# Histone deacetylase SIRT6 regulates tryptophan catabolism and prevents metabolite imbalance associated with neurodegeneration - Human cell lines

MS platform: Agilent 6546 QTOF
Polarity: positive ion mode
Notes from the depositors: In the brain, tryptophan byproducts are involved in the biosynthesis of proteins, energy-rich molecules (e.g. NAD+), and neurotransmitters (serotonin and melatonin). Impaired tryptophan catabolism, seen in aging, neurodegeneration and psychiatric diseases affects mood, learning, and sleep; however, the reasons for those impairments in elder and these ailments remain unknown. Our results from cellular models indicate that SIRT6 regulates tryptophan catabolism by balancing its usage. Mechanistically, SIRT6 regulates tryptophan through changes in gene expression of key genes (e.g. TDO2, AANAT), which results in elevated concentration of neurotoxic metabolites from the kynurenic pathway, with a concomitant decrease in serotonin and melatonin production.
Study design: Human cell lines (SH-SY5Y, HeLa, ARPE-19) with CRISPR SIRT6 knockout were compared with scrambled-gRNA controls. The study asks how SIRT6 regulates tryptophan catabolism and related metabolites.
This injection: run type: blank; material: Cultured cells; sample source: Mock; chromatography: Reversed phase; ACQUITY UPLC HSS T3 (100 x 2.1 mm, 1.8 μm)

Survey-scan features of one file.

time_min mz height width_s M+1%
1.07 159.006 1.4e4 41 -
1.13 138.480 1.3e4 5 -
1.13 125.964 1.1e4 6 -
1.15 149.988 4.3e4 6 15
1.15 140.951 2.3e4 6 -
1.15 96.011 1.5e4 6 -
1.15 181.977 1.2e4 6 -
1.15 152.477 1.1e4 6 -
1.24 69.993 4.8e4 10 -
1.24 287.888 4.7e4 9 -
1.24 81.937 3.8e4 9 -
1.24 92.005 3.5e4 9 -
1.24 110.521 2.6e4 9 -
1.24 70.991 2.3e4 9 -
1.24 124.964 1.7e4 9 -
1.24 72.937 1.5e4 11 -
1.24 131.929 1.5e4 9 -
1.24 109.022 1.4e4 10 -
1.24 98.512 1.2e4 9 -
1.24 98.961 1.1e4 9 -
1.24 112.518 9.4e3 13 -
1.24 259.291 9.3e3 6 -
1.24 348.958 9.3e3 11 -
1.24 328.433 7.7e3 8 -
1.26 146.165 3.7e4 16 -
1.26 113.963 2.6e4 9 -
1.26 111.521 1.9e4 10 -
1.26 156.984 1.6e4 10 -
1.26 227.642 1.1e4 9 -
1.28 53.519 2.0e4 8 -
1.28 363.963 1.5e4 9 -
1.28 106.024 1.5e4 9 -
1.28 144.982 1.4e4 8 -
1.28 253.967 1.2e4 8 -
1.28 95.044 1.2e4 8 -
1.28 328.914 1.2e4 6 -
1.28 351.446 9.7e3 10 -
1.28 240.291 9.2e3 5 -
1.30 94.005 4.9e4 6 -
1.30 159.481 4.5e4 5 -
